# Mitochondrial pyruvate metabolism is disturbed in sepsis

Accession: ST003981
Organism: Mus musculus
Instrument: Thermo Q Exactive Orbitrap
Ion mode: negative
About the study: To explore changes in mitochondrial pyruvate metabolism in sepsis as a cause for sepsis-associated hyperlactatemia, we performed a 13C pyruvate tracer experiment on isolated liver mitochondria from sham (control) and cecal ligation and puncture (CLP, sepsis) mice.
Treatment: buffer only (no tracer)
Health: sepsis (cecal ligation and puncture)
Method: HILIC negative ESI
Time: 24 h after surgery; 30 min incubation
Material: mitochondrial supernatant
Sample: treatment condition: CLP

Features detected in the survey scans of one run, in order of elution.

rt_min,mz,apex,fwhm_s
7.02,174.954,1.2e6,125
7.02,132.067,6.0e5,207
7.02,176.950,4.0e5,115
7.02,234.969,3.2e5,21
7.04,289.895,3.0e5,97
7.07,184.895,1.1e6,158
7.07,211.919,5.9e5,155
7.14,155.002,8.8e6,15
7.14,322.185,1.6e6,215
7.15,303.960,1.7e6,139
7.16,353.941,8.6e5,162
7.16,187.010,3.5e5,188
7.20,304.957,3.9e5,115
7.21,410.936,3.5e5,160
7.24,308.206,3.3e5,171
7.27,316.120,7.8e5,219
7.28,183.898,5.2e5,117
7.28,140.986,7.3e5,182
7.35,234.969,3.1e5,26
7.36,155.002,9.4e6,10
7.37,306.191,4.1e5,205
7.41,155.002,9.9e6,6
7.41,115.921,5.8e6,29
7.41,280.175,6.4e5,194
7.41,368.152,6.0e5,144
7.43,384.964,3.5e5,124
7.47,262.165,1.1e6,200
7.48,354.175,4.1e5,199
7.51,385.962,4.1e5,134
7.53,155.002,9.8e6,3
7.76,155.002,1.1e7,15
7.77,207.952,7.9e5,160
7.77,209.947,3.2e5,158
7.81,155.002,1.1e7,3
7.90,234.969,3.1e5,39
7.93,318.227,1.2e6,89
8.00,209.004,3.7e5,202
8.01,435.945,4.6e5,153
8.02,345.274,3.7e5,63
8.10,234.969,3.3e5,14
